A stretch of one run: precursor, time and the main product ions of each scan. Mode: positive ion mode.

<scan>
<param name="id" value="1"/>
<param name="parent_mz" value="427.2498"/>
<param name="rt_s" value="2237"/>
<mz_values>111.0680 128.9561 178.9423 195.0913 246.9980 261.0350 269.1507 287.1817 329.0807 330.1570 345.0276 367.2486 382.3982 409.3391</mz_values>
<intensity_values>0.05 0.15 0.38 0.04 0.51 0.51 1.00 0.21 0.60 0.04 0.06 0.04 0.04 0.05</intensity_values>
</scan>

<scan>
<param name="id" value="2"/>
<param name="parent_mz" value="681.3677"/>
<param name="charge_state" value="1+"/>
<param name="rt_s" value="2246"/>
<mz_values>400.4243 499.7184 515.2986 561.6071 583.7277 590.3557 605.0012 624.2751 625.6123 635.4839 636.4267 654.5245 663.4766 664.4463</mz_values>
<intensity_values>0.12 0.16 0.12 0.33 0.54 0.14 0.15 0.14 0.15 0.18 0.31 0.14 1.00 0.12</intensity_values>
</scan>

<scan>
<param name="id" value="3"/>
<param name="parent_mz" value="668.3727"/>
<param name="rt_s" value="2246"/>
<mz_values>272.2096 279.1154 335.1757 336.1800 337.1832 454.1221 509.1912 510.1880 511.1903 566.2473 567.2532 622.3138 623.3154</mz_values>
<intensity_values>0.03 0.03 0.03 0.04 0.03 0.02 0.02 0.12 0.21 0.05 0.12 0.14 1.00</intensity_values>
</scan>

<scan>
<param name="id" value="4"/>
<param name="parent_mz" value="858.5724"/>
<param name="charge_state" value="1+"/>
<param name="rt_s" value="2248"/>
<mz_values>110.0207 120.9658 184.0729 207.9975 509.2033 531.1820 549.1964 651.5326 673.5143 691.5159 760.4305 771.4901</mz_values>
<intensity_values>0.03 0.19 0.03 1.00 0.18 0.05 0.04 0.15 0.35 0.03 0.02 0.06</intensity_values>
</scan>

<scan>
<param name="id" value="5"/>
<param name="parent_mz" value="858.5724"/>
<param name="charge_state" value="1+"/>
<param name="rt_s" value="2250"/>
<mz_values>208.0061 509.2077 531.1329 651.6528 652.6268 673.5603 691.6338 760.5082 771.5349 773.5265 840.5724</mz_values>
<intensity_values>0.12 0.13 0.04 0.14 0.02 1.00 0.05 0.24 0.61 0.02 0.02</intensity_values>
</scan>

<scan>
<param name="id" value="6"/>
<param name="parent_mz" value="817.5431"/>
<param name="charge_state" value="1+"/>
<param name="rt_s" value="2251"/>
<mz_values>457.2314 463.6769 467.5414 481.3276 568.1705 585.5174 687.5146 697.3934 719.5443 730.5326 780.9454 787.4149 790.2145 799.5793</mz_values>
<intensity_values>0.69 0.09 0.17 1.00 0.09 0.10 0.12 0.13 0.32 0.10 0.09 0.15 0.13 0.23</intensity_values>
</scan>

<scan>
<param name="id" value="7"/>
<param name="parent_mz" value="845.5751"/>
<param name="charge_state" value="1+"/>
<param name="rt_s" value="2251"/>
<mz_values>163.1113 179.1071 184.0720 219.1736 330.7130 346.1779 364.1857 387.9625 470.2281 526.2968 651.5478 742.8512 793.0892 816.8452</mz_values>
<intensity_values>0.45 0.05 0.05 1.00 0.04 0.06 0.17 0.03 0.13 0.04 0.03 0.04 0.04 0.03</intensity_values>
</scan>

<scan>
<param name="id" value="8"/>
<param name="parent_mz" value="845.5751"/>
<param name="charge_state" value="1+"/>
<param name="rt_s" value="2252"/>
<mz_values>219.1332 470.0813 526.3749 576.2159 582.4280 632.2814 660.7559 687.2949 688.4139 744.5780 786.4237 827.4414 828.4957</mz_values>
<intensity_values>0.06 0.10 0.11 0.06 0.02 0.30 0.03 0.03 1.00 0.07 0.05 0.02 0.03</intensity_values>
</scan>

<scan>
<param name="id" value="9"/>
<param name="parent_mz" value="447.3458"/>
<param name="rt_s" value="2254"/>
<mz_values>113.0891 141.0960 281.3054 289.0903 293.2748 305.1682 307.1036 359.2128 364.2159 387.2892 401.2692 428.3936 429.3830 430.3533</mz_values>
<intensity_values>0.11 0.53 0.15 0.95 0.18 0.15 0.20 0.16 0.83 0.22 0.27 0.15 0.80 1.00</intensity_values>
</scan>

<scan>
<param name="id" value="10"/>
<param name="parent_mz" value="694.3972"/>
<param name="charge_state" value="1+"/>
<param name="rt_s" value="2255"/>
<mz_values>403.4811 409.3467 466.0211 543.5090 551.5561 560.4738 586.9409 609.2883 625.2855 630.6292 631.5931 649.5865 676.1893 677.5620</mz_values>
<intensity_values>0.48 0.22 0.35 0.24 0.81 0.36 0.25 0.28 0.25 0.23 0.37 0.90 1.00 0.35</intensity_values>
</scan>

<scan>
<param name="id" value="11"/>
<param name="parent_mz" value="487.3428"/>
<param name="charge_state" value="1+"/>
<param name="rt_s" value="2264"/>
<mz_values>170.1279 206.0423 208.0559 292.3179 348.3682 386.2086 402.1650 404.3170 431.3053 442.4070 469.3739 470.3438 471.2897</mz_values>
<intensity_values>0.02 0.04 0.08 0.02 0.29 0.04 0.02 0.26 0.02 0.05 0.81 1.00 0.06</intensity_values>
</scan>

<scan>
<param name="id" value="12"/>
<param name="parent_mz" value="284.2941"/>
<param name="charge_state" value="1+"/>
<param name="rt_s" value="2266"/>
<mz_values>150.1397 152.1477 157.0974 168.1089 185.1628 199.2061 213.1692 227.1444 247.1748 248.2367 249.2281 266.2263 267.2158 284.2910</mz_values>
<intensity_values>0.02 0.03 0.02 0.02 0.03 0.03 0.02 0.03 0.03 0.54 0.14 1.00 0.29 0.64</intensity_values>
</scan>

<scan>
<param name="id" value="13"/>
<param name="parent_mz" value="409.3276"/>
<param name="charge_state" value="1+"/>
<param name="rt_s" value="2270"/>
<mz_values>95.0857 97.8676 109.1008 121.1025 128.9528 147.0438 154.1229 409.3293</mz_values>
<intensity_values>0.15 0.06 0.15 0.06 0.11 0.06 0.10 1.00</intensity_values>
</scan>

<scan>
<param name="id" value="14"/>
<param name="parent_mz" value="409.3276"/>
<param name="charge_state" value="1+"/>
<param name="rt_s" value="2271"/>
<mz_values>191.0800 255.2386 275.0518 277.1511 297.0594 321.2626 323.8928 349.0374 352.9354 364.2346 365.1862 373.3557 390.7927 391.4168</mz_values>
<intensity_values>0.12 0.09 0.11 0.14 0.09 0.11 0.13 0.32 0.21 0.19 0.11 0.09 0.17 1.00</intensity_values>
</scan>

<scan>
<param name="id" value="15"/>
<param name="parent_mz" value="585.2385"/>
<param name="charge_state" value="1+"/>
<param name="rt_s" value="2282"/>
<mz_values>211.1202 339.9661 566.4636 568.1479</mz_values>
<intensity_values>0.21 0.15 0.03 1.00</intensity_values>
</scan>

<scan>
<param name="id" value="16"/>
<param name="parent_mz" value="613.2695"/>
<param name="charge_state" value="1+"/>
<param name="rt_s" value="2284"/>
<mz_values>205.0038 253.1190 358.0403 422.4179 423.4402 443.0049 479.3925 480.2617 493.0927 514.1721 544.8268 555.1074 567.5961 569.0585</mz_values>
<intensity_values>0.22 0.56 0.35 0.86 0.54 0.70 0.98 0.51 0.38 1.00 0.63 0.76 0.83 0.58</intensity_values>
</scan>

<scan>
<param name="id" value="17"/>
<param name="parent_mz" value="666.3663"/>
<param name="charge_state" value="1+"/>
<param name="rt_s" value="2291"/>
<mz_values>215.1427 223.0516 271.2052 279.1147 335.1762 433.1535 453.1216 509.1849 565.2463 621.3097</mz_values>
<intensity_values>0.02 0.04 0.07 0.08 0.10 0.05 0.06 0.41 0.17 1.00</intensity_values>
</scan>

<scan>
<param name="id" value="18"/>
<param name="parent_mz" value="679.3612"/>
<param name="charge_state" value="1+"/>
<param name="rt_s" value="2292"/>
<mz_values>296.1729 325.2840 393.1039 464.3329 493.4549 559.3026 560.4541 562.0922 615.7419 619.2928 633.7075 660.8123 661.6251 662.5984</mz_values>
<intensity_values>0.23 0.20 0.30 0.20 0.31 0.19 0.22 0.19 0.37 0.21 0.23 0.32 0.99 1.00</intensity_values>
</scan>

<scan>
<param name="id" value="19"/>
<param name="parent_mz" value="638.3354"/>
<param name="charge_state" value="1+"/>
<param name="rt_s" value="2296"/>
<mz_values>151.8180 276.8766 283.0577 337.0266 349.1626 393.0849 394.0889 423.7228 472.2902 525.1795 526.1822 581.2427 582.2452</mz_values>
<intensity_values>0.04 0.04 0.04 0.07 0.04 0.09 0.10 0.05 0.04 0.15 0.38 0.14 1.00</intensity_values>
</scan>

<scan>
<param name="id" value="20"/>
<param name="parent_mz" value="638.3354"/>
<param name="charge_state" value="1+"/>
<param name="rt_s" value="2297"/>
<mz_values>553.1195 581.2424 582.2980 629.2294</mz_values>
<intensity_values>0.03 0.17 1.00 0.03</intensity_values>
</scan>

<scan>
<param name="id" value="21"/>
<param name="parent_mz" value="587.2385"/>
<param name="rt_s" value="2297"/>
<mz_values>211.1267 212.1487 213.2167 340.1499 341.9839 568.2361 569.3138 570.1818 570.7849</mz_values>
<intensity_values>0.15 0.06 0.03 0.04 0.11 0.05 0.33 1.00 0.02</intensity_values>
</scan>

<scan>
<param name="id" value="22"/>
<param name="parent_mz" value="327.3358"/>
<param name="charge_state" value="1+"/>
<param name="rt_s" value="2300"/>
<mz_values>95.0852 98.9840 109.1005 123.1155 128.9532 153.0703 164.9198 174.9921 215.0684 229.1027 233.0346 263.0682</mz_values>
<intensity_values>0.04 1.00 0.05 0.04 0.08 0.10 0.09 0.20 0.08 0.05 0.17 0.04</intensity_values>
</scan>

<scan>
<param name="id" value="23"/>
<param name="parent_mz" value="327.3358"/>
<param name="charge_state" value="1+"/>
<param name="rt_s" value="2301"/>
<mz_values>111.0100 127.1423 143.1208 174.9520 215.1406 217.1453 250.9996 253.0636 265.1173 267.1166 271.1060 281.2551 309.1683 310.1860</mz_values>
<intensity_values>0.03 0.03 0.03 0.04 0.03 0.04 1.00 0.08 0.04 0.06 0.04 0.14 0.20 0.06</intensity_values>
</scan>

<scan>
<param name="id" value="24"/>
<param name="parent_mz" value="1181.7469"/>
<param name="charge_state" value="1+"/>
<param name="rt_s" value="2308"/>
<mz_values>703.4299 877.3042 893.8987 923.5370 943.5468 1048.6256 1094.7305 1096.4906 1121.7195 1135.8938 1152.2443 1155.9692 1166.9949 1172.3523</mz_values>
<intensity_values>0.18 0.19 0.24 0.14 0.16 0.43 0.41 0.59 0.16 0.30 0.19 0.29 0.20 1.00</intensity_values>
</scan>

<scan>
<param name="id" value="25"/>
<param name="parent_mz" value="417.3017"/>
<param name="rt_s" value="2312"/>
<mz_values>170.0381 205.9999 212.2663 278.2530 334.2463 400.2857</mz_values>
<intensity_values>0.11 0.24 0.03 0.04 0.53 1.00</intensity_values>
</scan>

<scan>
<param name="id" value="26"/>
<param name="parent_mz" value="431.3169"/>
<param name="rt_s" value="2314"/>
<mz_values>170.1225 206.0094 208.8970 210.9226 226.2583 228.2789 292.2964 318.9185 320.8717 348.2344 414.2979 415.1971</mz_values>
<intensity_values>0.08 0.25 0.06 0.03 0.05 0.02 0.03 0.32 0.55 0.50 1.00 0.03</intensity_values>
</scan>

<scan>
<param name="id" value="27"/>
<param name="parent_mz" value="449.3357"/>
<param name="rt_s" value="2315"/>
<mz_values>224.0236 295.1349 308.3690 337.0661 365.0528 366.3525 367.1783 389.3002 393.1588 403.3913 404.3757 407.4745 431.3589 432.3083</mz_values>
<intensity_values>0.06 0.09 0.06 0.07 0.05 0.05 0.07 0.05 0.31 0.05 0.13 0.05 1.00 0.18</intensity_values>
</scan>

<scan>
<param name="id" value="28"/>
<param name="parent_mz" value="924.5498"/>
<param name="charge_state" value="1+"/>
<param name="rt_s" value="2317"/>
<mz_values>124.9372 142.9477 509.2030 735.4932 837.4420</mz_values>
<intensity_values>0.13 0.10 1.00 0.04 0.39</intensity_values>
</scan>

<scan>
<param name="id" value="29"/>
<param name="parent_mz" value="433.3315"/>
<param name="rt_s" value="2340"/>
<mz_values>98.9840 208.0691 208.9526 210.9496 212.9462 320.9180 322.9147 350.2410 416.2887</mz_values>
<intensity_values>1.00 0.06 0.23 0.29 0.04 0.05 0.03 0.10 0.12</intensity_values>
</scan>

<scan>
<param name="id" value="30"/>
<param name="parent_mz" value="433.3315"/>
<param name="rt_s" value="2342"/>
<mz_values>208.1488 208.9667 210.8693 275.2967 289.2096 318.9884 320.8871 321.9459 322.9247 323.9913 350.2859 377.1497 415.6825 416.3988</mz_values>
<intensity_values>0.05 0.07 0.09 0.04 0.02 0.16 1.00 0.05 0.62 0.03 0.08 0.02 0.06 0.25</intensity_values>
</scan>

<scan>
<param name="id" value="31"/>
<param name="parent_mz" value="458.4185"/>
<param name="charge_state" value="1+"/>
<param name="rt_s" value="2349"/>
<mz_values>174.1671 325.2925 326.2865 440.4486</mz_values>
<intensity_values>0.11 1.00 0.04 0.06</intensity_values>
</scan>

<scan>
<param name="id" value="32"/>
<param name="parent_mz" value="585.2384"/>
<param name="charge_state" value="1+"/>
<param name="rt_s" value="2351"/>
<mz_values>194.9991 211.1524 340.0306 372.3487 499.9074 521.6381 522.4673 525.1782 527.6974 540.2133 566.6505 567.6270 568.3486 577.8023</mz_values>
<intensity_values>0.05 0.25 0.10 0.05 0.06 0.12 0.04 0.07 0.07 0.11 0.09 0.45 1.00 0.08</intensity_values>
</scan>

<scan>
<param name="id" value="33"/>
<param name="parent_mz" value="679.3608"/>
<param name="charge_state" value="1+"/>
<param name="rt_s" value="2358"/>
<mz_values>214.0924 439.0414 444.3376 493.3105 551.9916 575.3922 594.3718 595.4324 597.0611 619.4348 621.4636 635.5728 661.6168 662.4805</mz_values>
<intensity_values>0.19 0.20 0.24 0.25 0.18 0.20 0.23 0.18 0.18 0.22 0.76 0.19 0.40 1.00</intensity_values>
</scan>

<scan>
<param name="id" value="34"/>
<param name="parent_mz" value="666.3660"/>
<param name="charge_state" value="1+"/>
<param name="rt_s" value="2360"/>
<mz_values>215.1422 223.0511 271.2051 279.1137 335.1763 433.1527 453.1214 509.1843 565.2459 621.3090</mz_values>
<intensity_values>0.04 0.05 0.08 0.09 0.10 0.06 0.08 0.43 0.14 1.00</intensity_values>
</scan>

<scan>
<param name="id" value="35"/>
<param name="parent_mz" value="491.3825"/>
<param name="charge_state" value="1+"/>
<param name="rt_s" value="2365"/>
<mz_values>295.2904 341.1819 342.4009 351.1722 403.4341 407.2824 431.3886 433.2339 445.3813 446.5154 448.3920 473.4342 474.3864 482.9478</mz_values>
<intensity_values>0.07 0.17 0.17 0.07 0.07 0.07 0.11 0.16 0.16 0.32 0.10 1.00 0.21 0.13</intensity_values>
</scan>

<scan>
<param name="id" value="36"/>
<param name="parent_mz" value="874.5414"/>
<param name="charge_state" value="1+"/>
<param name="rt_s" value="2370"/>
<mz_values>495.6882 687.7211 689.6639 696.4667 723.6428 734.4124 769.8823 787.5493 790.1721 812.4723 839.1188 855.9790 856.6245 857.7166</mz_values>
<intensity_values>0.05 0.06 1.00 0.06 0.05 0.06 0.05 0.29 0.06 0.12 0.05 0.09 0.43 0.05</intensity_values>
</scan>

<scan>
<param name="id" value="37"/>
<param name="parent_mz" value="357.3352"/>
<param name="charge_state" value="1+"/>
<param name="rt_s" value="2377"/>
<mz_values>115.0478 121.1148 128.9566 132.9624 245.1976 267.1432 269.0319 270.1409 275.2405 283.0917 285.3173 297.1122 339.2097 341.1076</mz_values>
<intensity_values>0.46 0.17 0.14 0.21 1.00 0.23 0.96 0.14 0.16 0.20 0.45 0.14 0.51 0.16</intensity_values>
</scan>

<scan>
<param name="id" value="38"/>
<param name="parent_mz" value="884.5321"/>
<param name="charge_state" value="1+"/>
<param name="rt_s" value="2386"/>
<mz_values>623.6843 624.5583 697.5414 698.7083 699.5425 704.4377 786.6464 790.8224 797.5613 866.4917 867.4034</mz_values>
<intensity_values>0.04 0.13 0.10 0.18 1.00 0.02 0.06 0.02 0.52 0.05 0.03</intensity_values>
</scan>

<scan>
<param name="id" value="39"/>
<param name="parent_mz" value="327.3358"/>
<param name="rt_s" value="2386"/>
<mz_values>95.0861 98.9840 153.0698 164.9207 165.0495 174.9915 186.9090 215.0697 229.1005 233.0363 251.0446 253.0304 309.0706 321.9195</mz_values>
<intensity_values>0.06 1.00 0.07 0.08 0.04 0.16 0.04 0.08 0.04 0.17 0.07 0.04 0.05 0.04</intensity_values>
</scan>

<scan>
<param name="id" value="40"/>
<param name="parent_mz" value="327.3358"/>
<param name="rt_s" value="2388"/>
<mz_values>133.0782 174.9754 239.2009 241.2709 250.9565 263.2687 267.3090 269.0872 281.2678 283.2093 299.1951 309.2957 310.2862</mz_values>
<intensity_values>0.05 0.13 0.04 0.02 1.00 0.03 0.09 0.03 0.17 0.04 0.04 0.19 0.06</intensity_values>
</scan>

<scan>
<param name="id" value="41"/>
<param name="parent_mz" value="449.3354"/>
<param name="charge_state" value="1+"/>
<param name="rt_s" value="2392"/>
<mz_values>109.0563 245.1934 251.2929 291.2507 337.4079 389.3187 392.9026 395.4713 403.4322 404.2924 422.3011 431.3134 432.4832 433.3595</mz_values>
<intensity_values>0.21 0.11 0.14 0.20 0.17 0.19 0.25 0.13 0.14 0.34 0.11 1.00 0.13 0.14</intensity_values>
</scan>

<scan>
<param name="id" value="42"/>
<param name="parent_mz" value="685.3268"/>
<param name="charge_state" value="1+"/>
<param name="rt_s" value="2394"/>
<mz_values>296.0928 341.0889 342.0656 355.1163 356.0793 429.1294 430.1015 587.6209 600.5351 621.1512 625.5729 639.8528 667.2183 668.5714</mz_values>
<intensity_values>0.05 0.13 0.09 0.10 0.09 0.60 1.00 0.11 0.07 0.04 0.04 0.09 0.19 0.14</intensity_values>
</scan>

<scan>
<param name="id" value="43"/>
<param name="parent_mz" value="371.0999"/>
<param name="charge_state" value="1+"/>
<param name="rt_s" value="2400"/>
<mz_values>116.9677 118.9835 159.0151 192.8969 195.0355 266.9977 268.9494 268.9769 285.0088 310.9956 329.0061 339.3250 340.3282 355.0688</mz_values>
<intensity_values>0.23 0.03 0.03 0.03 1.00 0.03 0.07 0.03 0.46 0.05 0.04 0.20 0.06 0.22</intensity_values>
</scan>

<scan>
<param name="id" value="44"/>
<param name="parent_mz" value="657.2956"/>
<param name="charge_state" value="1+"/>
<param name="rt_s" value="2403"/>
<mz_values>274.1557 291.9930 366.1542 375.3289 454.1495 483.2491 537.7494 541.3340 571.9239 612.9988 622.2584 639.2056 640.2355 641.1426</mz_values>
<intensity_values>0.11 0.14 0.04 0.03 0.04 0.03 0.02 0.02 0.10 0.03 1.00 0.11 0.88 0.04</intensity_values>
</scan>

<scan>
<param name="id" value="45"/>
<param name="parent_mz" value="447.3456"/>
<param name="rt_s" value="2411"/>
<mz_values>99.0786 141.1305 170.1370 208.0180 241.9568 289.1720 293.2883 307.2556 308.2382 364.3065 406.3345 429.4843 430.3920 431.3850</mz_values>
<intensity_values>0.06 0.23 0.06 0.10 0.07 0.30 0.05 0.17 0.07 0.34 0.06 0.32 1.00 0.21</intensity_values>
</scan>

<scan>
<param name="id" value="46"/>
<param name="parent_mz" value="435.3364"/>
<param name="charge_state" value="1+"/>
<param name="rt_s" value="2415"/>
<mz_values>98.9840 128.9530 149.0229 154.1223 171.1487 208.9522 210.9496 212.9468</mz_values>
<intensity_values>1.00 0.03 0.02 0.04 0.06 0.05 0.16 0.06</intensity_values>
</scan>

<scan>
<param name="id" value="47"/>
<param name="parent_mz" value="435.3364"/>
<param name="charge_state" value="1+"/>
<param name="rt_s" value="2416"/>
<mz_values>209.0072 210.9204 276.1064 277.1510 290.1470 320.9105 322.8447 323.9363 324.9509 325.9011 351.1445 375.0274 417.2797 418.4818</mz_values>
<intensity_values>0.03 0.11 0.04 0.06 0.04 0.34 1.00 0.03 0.30 0.04 0.05 0.03 0.06 0.06</intensity_values>
</scan>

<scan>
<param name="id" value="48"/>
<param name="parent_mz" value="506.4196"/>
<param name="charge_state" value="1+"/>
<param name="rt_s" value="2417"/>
<mz_values>155.1492 250.1051 364.0680 420.9426 425.3560 443.4658 446.2647 461.5278 463.3245 468.9385 471.8676 474.7392 488.3936 489.3051</mz_values>
<intensity_values>0.16 0.30 0.15 0.21 0.37 0.29 0.33 0.81 0.20 0.13 0.24 0.13 1.00 0.92</intensity_values>
</scan>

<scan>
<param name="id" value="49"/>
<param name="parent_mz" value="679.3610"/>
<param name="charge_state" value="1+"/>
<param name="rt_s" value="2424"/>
<mz_values>389.1585 395.2690 573.3790 600.6844 615.7327 621.4175 623.4846 633.5049 643.4373 657.8849 660.5176 661.3734 662.4283 670.1202</mz_values>
<intensity_values>0.12 0.16 0.12 0.12 0.15 0.20 0.15 0.15 0.14 0.13 0.12 0.54 1.00 0.12</intensity_values>
</scan>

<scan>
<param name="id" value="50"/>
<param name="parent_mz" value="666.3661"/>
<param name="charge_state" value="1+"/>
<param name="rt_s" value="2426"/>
<mz_values>147.1161 215.1427 223.0512 241.0614 271.2049 279.1139 335.1752 377.0884 397.0602 433.1523 453.1212 509.1843 565.2474 621.3091</mz_values>
<intensity_values>0.05 0.07 0.24 0.03 0.12 0.23 0.08 0.04 0.04 0.31 0.25 0.54 0.07 1.00</intensity_values>
</scan>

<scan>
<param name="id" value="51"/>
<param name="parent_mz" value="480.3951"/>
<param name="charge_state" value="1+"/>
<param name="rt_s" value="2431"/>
<mz_values>434.4102 435.3436 462.4241</mz_values>
<intensity_values>0.17 1.00 0.04</intensity_values>
</scan>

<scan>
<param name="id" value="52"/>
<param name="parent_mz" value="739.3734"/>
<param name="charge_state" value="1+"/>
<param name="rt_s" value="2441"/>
<mz_values>375.2020 597.5255 598.5593 619.7997 640.6469 641.6639 654.0883 680.7292 682.4836 694.4219 695.1572 720.6710 721.4675 730.1146</mz_values>
<intensity_values>0.37 0.23 0.13 0.16 0.15 0.13 0.11 0.16 0.10 1.00 0.15 0.13 0.19 0.19</intensity_values>
</scan>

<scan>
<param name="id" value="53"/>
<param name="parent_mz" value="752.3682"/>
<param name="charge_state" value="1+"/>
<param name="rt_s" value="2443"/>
<mz_values>184.0237 364.3414 389.2534 392.3013 545.2586 554.0046 611.5571 653.4645 654.6086 667.2333 691.2965 733.7571 734.5244 735.6993</mz_values>
<intensity_values>0.62 0.22 0.22 0.25 0.22 0.18 0.61 1.00 0.87 0.34 0.24 0.37 0.34 0.19</intensity_values>
</scan>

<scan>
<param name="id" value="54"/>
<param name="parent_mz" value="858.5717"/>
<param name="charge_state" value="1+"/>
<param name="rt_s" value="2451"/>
<mz_values>95.0858 109.1011 110.0211 119.0856 120.9658 207.9975 509.2038 651.5321 673.5134 771.4882</mz_values>
<intensity_values>0.02 0.03 0.04 0.02 0.18 1.00 0.03 0.16 0.33 0.05</intensity_values>
</scan>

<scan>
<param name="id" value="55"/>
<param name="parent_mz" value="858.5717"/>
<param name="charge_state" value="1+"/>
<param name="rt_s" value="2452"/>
<mz_values>207.9468 500.3127 509.2236 651.6025 671.4468 673.5754 674.2555 691.6379 760.6473 771.5540 773.4415 840.4762</mz_values>
<intensity_values>0.13 0.03 0.02 0.15 0.03 1.00 0.05 0.05 0.10 0.43 0.03 0.03</intensity_values>
</scan>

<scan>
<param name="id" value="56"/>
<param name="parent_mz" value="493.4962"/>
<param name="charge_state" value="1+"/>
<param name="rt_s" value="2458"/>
<mz_values>281.1704 327.2408 349.2904 350.3204 408.0185 417.4413 433.2654 435.0551 447.4226 448.3417 457.4805 458.3821 475.4035 476.3722</mz_values>
<intensity_values>0.05 0.20 1.00 0.06 0.05 0.04 0.04 0.12 0.14 0.96 0.05 0.03 0.51 0.12</intensity_values>
</scan>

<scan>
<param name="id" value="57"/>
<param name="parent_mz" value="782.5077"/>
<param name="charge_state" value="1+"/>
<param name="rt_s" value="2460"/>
<mz_values>184.0730 203.1426 219.1739 260.1639 303.1697 346.1753</mz_values>
<intensity_values>0.15 0.03 1.00 0.43 0.16 0.15</intensity_values>
</scan>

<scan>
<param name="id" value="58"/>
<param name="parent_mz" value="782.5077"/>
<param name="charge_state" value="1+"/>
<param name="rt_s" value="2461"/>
<mz_values>184.0844 219.0531 260.0983 303.1450 346.1270 562.9958 564.3251 723.5016</mz_values>
<intensity_values>0.02 0.05 0.37 0.09 0.33 0.02 1.00 0.05</intensity_values>
</scan>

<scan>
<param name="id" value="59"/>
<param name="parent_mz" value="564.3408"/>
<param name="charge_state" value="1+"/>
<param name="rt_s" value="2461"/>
<mz_values>219.1740 260.1641 346.1755</mz_values>
<intensity_values>1.00 0.30 0.27</intensity_values>
</scan>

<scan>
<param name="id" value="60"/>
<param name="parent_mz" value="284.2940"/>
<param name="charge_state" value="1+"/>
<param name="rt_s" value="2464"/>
<mz_values>157.1608 171.1974 178.1234 192.2356 227.2521 247.2728 248.2371 249.2100 266.2436 267.2520</mz_values>
<intensity_values>0.02 0.02 0.03 0.02 0.02 0.02 0.58 0.12 1.00 0.22</intensity_values>
</scan>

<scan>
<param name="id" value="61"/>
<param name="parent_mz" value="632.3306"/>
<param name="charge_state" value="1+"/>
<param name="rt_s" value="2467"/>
<mz_values>151.1299 163.0755 175.1326 191.1812 446.2136 447.3926 546.9177 556.6257 562.9152 572.3641 576.3441 578.1124 614.6021 615.5790</mz_values>
<intensity_values>0.20 0.23 0.27 0.19 0.18 0.24 0.50 0.26 0.29 0.19 0.47 0.24 1.00 0.27</intensity_values>
</scan>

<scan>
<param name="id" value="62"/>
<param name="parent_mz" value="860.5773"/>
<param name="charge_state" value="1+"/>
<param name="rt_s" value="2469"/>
<mz_values>207.9626 424.3703 653.6172 673.6804 674.6494 675.5841 722.5817 762.7313 773.6260 774.8387 775.9401 797.4403 803.4799 843.5031</mz_values>
<intensity_values>0.10 0.07 0.20 0.22 0.20 1.00 0.07 0.20 0.48 0.10 0.07 0.07 0.07 0.14</intensity_values>
</scan>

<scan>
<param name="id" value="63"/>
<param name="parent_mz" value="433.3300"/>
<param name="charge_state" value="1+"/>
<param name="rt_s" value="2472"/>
<mz_values>85.0876 99.1234 127.1368 141.0449 148.9575 275.0859 289.0670 293.1264 307.1109 320.9244 321.9037 322.9319 415.3398 416.3017</mz_values>
<intensity_values>0.16 0.12 0.46 0.56 0.04 0.96 1.00 0.16 0.14 0.23 0.04 0.18 0.04 0.10</intensity_values>
</scan>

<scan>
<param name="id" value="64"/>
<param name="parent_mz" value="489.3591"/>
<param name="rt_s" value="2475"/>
<mz_values>206.0013 207.9882 294.3202 350.3294 351.3308 388.2446 406.2760 471.3746 472.3623 473.3743 489.3554</mz_values>
<intensity_values>0.05 0.07 0.03 0.33 0.03 0.08 0.27 0.66 1.00 0.14 0.41</intensity_values>
</scan>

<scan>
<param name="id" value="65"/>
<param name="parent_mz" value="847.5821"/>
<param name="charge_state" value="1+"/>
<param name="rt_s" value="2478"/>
<mz_values>219.2241 414.3265 565.4117 566.4515 615.4883 632.6981 662.5905 705.6965 724.7203 770.6956 786.5487 804.6670 829.5212 830.3120</mz_values>
<intensity_values>0.20 0.15 0.58 0.29 0.15 0.18 0.54 0.28 0.17 0.29 0.16 0.30 1.00 0.26</intensity_values>
</scan>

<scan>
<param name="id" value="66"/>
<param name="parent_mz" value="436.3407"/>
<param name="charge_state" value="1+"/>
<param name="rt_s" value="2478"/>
<mz_values>98.9839 100.0206 104.8812 149.0224 154.1216 171.1502 172.1687 210.9496 212.9455 251.0440 313.7843 346.9928 368.9962</mz_values>
<intensity_values>1.00 0.05 0.04 0.19 0.12 0.07 0.30 0.18 0.10 0.07 0.05 0.05 0.05</intensity_values>
</scan>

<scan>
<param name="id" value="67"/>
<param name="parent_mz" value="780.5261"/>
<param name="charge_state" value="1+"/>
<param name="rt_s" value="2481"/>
<mz_values>534.3364 637.4986 639.6255 664.5227 680.6309 681.5021 682.6735 695.1130 721.5820 737.4985 746.2533 762.5531 763.5095 771.9773</mz_values>
<intensity_values>0.25 0.25 0.75 0.26 0.32 0.30 1.00 0.21 0.59 0.85 0.26 0.52 0.22 0.40</intensity_values>
</scan>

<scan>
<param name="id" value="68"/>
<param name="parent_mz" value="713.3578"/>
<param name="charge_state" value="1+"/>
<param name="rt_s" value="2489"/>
<mz_values>427.1544 575.5596 589.4666 592.7535 593.5806 614.6472 615.6069 650.2996 655.6989 668.4684 691.0516 694.7659 695.6561 696.4681</mz_values>
<intensity_values>0.05 0.10 0.06 0.10 0.13 0.08 0.21 1.00 0.09 0.13 0.06 0.10 0.14 0.10</intensity_values>
</scan>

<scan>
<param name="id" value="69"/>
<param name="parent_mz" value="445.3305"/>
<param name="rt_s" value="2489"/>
<mz_values>97.1020 125.0155 149.0231 154.0414 170.0957 206.0725 220.0872 240.2672 306.3155 341.0182 359.0282 362.2599 428.3071 445.3339</mz_values>
<intensity_values>0.01 0.01 0.11 0.08 0.07 0.24 0.02 0.02 0.06 0.02 0.02 0.34 0.47 1.00</intensity_values>
</scan>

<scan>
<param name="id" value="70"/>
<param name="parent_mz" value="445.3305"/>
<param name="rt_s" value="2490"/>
<mz_values>139.1338 141.1113 170.0756 206.0650 240.1774 289.0706 307.1964 360.0520 362.2151 363.4170 427.3695 428.3805 429.2911 430.1927</mz_values>
<intensity_values>0.07 0.04 0.04 0.18 0.03 0.05 0.08 0.04 0.26 0.03 0.07 1.00 0.18 0.02</intensity_values>
</scan>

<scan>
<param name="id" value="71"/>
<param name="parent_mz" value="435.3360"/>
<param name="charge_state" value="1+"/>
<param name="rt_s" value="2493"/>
<mz_values>98.9840 128.9526 149.0230 150.0267 154.1221 171.1487 208.9524 210.9497 212.9465 225.1479</mz_values>
<intensity_values>1.00 0.02 0.03 0.03 0.09 0.12 0.07 0.22 0.07 0.05</intensity_values>
</scan>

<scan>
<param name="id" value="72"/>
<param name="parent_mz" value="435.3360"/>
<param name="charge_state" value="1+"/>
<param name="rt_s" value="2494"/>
<mz_values>141.1765 142.1501 171.1095 210.9263 276.2247 277.1453 290.2084 291.1885 320.8864 322.8582 323.9543 324.8562 417.3675 418.3397</mz_values>
<intensity_values>0.05 0.05 0.05 0.13 0.05 0.07 0.05 0.07 0.42 1.00 0.05 0.39 0.14 0.07</intensity_values>
</scan>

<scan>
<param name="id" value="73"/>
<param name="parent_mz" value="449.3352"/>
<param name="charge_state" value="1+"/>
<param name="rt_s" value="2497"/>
<mz_values>185.1130 289.1010 290.2964 309.3032 313.3363 386.2925 389.3545 391.4181 393.1737 404.4904 405.1434 431.4308 432.3073 433.1624</mz_values>
<intensity_values>0.29 0.40 0.32 0.34 0.42 0.37 0.48 0.45 0.32 0.64 0.55 0.96 1.00 0.30</intensity_values>
</scan>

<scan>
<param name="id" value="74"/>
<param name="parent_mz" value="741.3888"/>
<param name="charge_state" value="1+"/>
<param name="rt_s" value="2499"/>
<mz_values>463.1722 599.6277 642.5302 643.6584 656.1324 659.4093 667.3960 678.2952 681.6001 682.5616 696.3782 723.2418 723.9211 724.5444</mz_values>
<intensity_values>0.05 0.14 0.04 0.06 0.06 0.04 0.06 1.00 0.34 0.13 0.06 0.15 0.05 0.05</intensity_values>
</scan>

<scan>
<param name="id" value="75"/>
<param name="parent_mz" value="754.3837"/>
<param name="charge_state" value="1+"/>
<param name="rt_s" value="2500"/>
<mz_values>184.0265 571.5639 613.6023 655.6328 656.6571 669.2927 694.3994 695.5479 708.5957 709.9358 723.3362 735.9528 736.7937 737.4772</mz_values>
<intensity_values>0.14 0.17 0.13 1.00 0.56 0.19 0.31 0.41 0.10 0.26 0.11 0.11 0.13 0.10</intensity_values>
</scan>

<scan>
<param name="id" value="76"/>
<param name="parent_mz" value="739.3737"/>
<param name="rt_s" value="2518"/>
<mz_values>301.2524 337.3327 597.5672 619.6975 640.5254 641.5739 680.4680 681.3473 693.5292 694.3345 720.4399 721.4825 722.4265 725.8851</mz_values>
<intensity_values>0.10 0.13 0.14 0.12 0.20 0.27 0.25 0.11 0.18 1.00 0.17 0.37 0.11 0.15</intensity_values>
</scan>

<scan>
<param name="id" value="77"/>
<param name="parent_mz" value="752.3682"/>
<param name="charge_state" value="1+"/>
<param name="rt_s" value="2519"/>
<mz_values>299.0798 364.2783 392.3587 497.5114 648.4052 653.5298 654.6201 667.2772 668.0200 694.5157 706.5253 733.7094 734.6212 735.5432</mz_values>
<intensity_values>0.11 0.42 0.36 0.19 0.13 1.00 0.31 0.18 0.11 0.11 0.17 0.15 0.30 0.16</intensity_values>
</scan>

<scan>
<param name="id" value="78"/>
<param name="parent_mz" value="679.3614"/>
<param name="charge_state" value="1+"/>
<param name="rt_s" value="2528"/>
<mz_values>133.0865 262.0167 270.9683 283.1334 295.2213 340.0036 341.0071 482.2028 488.8138 493.7213 565.8744 621.3461 646.6372</mz_values>
<intensity_values>0.09 0.06 0.04 0.05 0.06 1.00 0.35 0.05 0.05 0.07 0.05 0.16 0.05</intensity_values>
</scan>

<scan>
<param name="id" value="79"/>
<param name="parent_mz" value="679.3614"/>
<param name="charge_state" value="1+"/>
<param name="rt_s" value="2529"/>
<mz_values>322.2757 340.0119 341.0155 497.0351 510.1424 511.0788 539.2114 553.3019 567.2414 581.3859 594.5444 621.4487 661.5048 662.5008</mz_values>
<intensity_values>1.00 0.93 0.24 0.19 0.18 0.21 0.19 0.17 0.19 0.29 0.18 0.38 0.78 0.46</intensity_values>
</scan>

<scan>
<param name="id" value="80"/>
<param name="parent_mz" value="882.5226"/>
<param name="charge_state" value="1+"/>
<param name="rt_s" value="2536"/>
<mz_values>269.2884 293.2566 311.2343 313.3103 367.3240 385.3198 623.4784 641.6480 697.6592 698.5081 699.4642 785.5775 796.4897 797.6075</mz_values>
<intensity_values>0.04 0.04 0.07 0.07 0.11 0.03 1.00 0.05 0.10 0.85 0.03 0.06 0.12 0.04</intensity_values>
</scan>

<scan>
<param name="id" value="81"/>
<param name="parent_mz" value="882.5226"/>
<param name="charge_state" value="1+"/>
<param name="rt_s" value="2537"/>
<mz_values>600.3499 641.6809 664.4816 676.0825 695.6251 697.6128 784.6471 794.6561 795.5208 796.8966 847.4525 865.2688 871.7831</mz_values>
<intensity_values>0.02 0.02 0.03 0.03 0.04 1.00 0.07 0.07 0.31 0.03 0.03 0.03 0.03</intensity_values>
</scan>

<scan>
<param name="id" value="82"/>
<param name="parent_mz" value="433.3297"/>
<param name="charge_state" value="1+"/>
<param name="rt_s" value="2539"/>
<mz_values>85.0849 99.1176 127.1197 141.0041 148.9664 210.9514 275.1190 289.1021 293.1645 307.2328 318.9673 320.8915 321.9769 322.8705</mz_values>
<intensity_values>0.16 0.13 0.48 0.49 0.13 0.07 1.00 0.95 0.13 0.10 0.08 0.58 0.06 0.52</intensity_values>
</scan>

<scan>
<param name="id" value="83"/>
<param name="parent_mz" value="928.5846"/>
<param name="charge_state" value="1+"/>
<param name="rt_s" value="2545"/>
<mz_values>268.9792 286.9897 287.9931 305.0004 623.5013</mz_values>
<intensity_values>0.03 1.00 0.16 0.04 0.07</intensity_values>
</scan>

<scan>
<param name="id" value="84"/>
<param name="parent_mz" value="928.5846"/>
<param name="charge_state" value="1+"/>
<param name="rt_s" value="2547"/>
<mz_values>286.9373 287.9822 623.4905 663.5279 664.5779 671.3732 672.3165 841.6246 883.5798 910.5885</mz_values>
<intensity_values>1.00 0.14 0.85 0.07 0.12 0.03 0.03 0.03 0.04 0.02</intensity_values>
</scan>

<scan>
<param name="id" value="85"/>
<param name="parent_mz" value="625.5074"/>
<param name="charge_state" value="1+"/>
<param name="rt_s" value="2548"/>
<mz_values>171.1291 183.0374 202.1140 225.0242 239.1924 240.1118 312.1612 313.2349 314.3025 315.2968 367.2013 368.2882 369.3252 607.5056</mz_values>
<intensity_values>0.22 0.14 0.15 0.16 0.18 0.21 0.22 0.37 1.00 0.58 0.16 0.34 0.23 0.17</intensity_values>
</scan>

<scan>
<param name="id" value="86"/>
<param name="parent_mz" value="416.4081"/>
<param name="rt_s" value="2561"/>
<mz_values>172.1819 208.1441 237.0647 249.2266 327.3902 357.4063 361.1213 371.3319 380.2859 381.2491 398.3606 399.1096</mz_values>
<intensity_values>0.16 0.23 0.16 0.13 0.15 0.37 0.17 1.00 0.36 0.18 0.78 0.39</intensity_values>
</scan>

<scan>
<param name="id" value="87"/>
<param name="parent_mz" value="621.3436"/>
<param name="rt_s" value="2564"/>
<mz_values>161.1512 225.0037 229.0769 239.0047 271.0919 281.1571 335.1518 337.2032 351.1333 415.2875 433.2667 479.1718 509.1920 565.2927</mz_values>
<intensity_values>0.06 0.15 0.05 0.12 0.04 0.03 0.04 0.16 0.07 1.00 0.09 0.03 0.08 0.37</intensity_values>
</scan>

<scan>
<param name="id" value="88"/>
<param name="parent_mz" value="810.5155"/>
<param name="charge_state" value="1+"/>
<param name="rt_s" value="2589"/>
<mz_values>105.0708 124.9986 146.9819 184.0728 185.0763 207.9974 250.0600 313.2721 314.2739 321.8006 450.3709 625.5097 803.0299</mz_values>
<intensity_values>0.02 0.02 0.02 1.00 0.07 0.10 0.02 0.02 0.03 0.02 0.02 0.11 0.02</intensity_values>
</scan>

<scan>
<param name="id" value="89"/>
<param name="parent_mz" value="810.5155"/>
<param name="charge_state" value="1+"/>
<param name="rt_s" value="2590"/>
<mz_values>623.5681 624.5251 625.5432 626.5517 712.6736</mz_values>
<intensity_values>0.11 0.14 1.00 0.02 0.05</intensity_values>
</scan>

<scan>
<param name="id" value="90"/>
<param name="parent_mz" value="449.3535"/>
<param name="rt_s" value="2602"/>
<mz_values>85.0742 99.1176 141.0000 142.1020 143.1717 289.0620 290.1102 291.1216 307.2751 308.1481 309.2098 377.3983 404.3162 431.3897</mz_values>
<intensity_values>0.36 0.08 0.72 1.00 0.19 0.37 0.78 0.73 0.20 0.88 0.70 0.15 0.13 0.46</intensity_values>
</scan>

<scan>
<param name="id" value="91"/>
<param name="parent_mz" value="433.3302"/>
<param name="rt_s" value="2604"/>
<mz_values>98.9841 149.0230 170.0961 208.0695 208.9528 210.9498 212.9476 226.2511 292.2994 320.9192 322.9160 349.2464 350.2415 416.2889</mz_values>
<intensity_values>1.00 0.20 0.10 0.32 0.19 0.26 0.03 0.03 0.08 0.04 0.03 0.03 0.61 0.59</intensity_values>
</scan>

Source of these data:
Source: Mus musculus
MS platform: LTQ Orbitrap Velos
Study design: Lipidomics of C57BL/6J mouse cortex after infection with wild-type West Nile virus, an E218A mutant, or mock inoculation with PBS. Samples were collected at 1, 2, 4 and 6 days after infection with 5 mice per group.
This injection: treatment: wild-type West Nile virus; time: 4 days; method: LC-MS/MS lipidomics, positive mode, C18 150 mm; material: brain cortex; strain: C57BL/6J; extract: MPLEx chloroform/methanol, lipid phase
Title: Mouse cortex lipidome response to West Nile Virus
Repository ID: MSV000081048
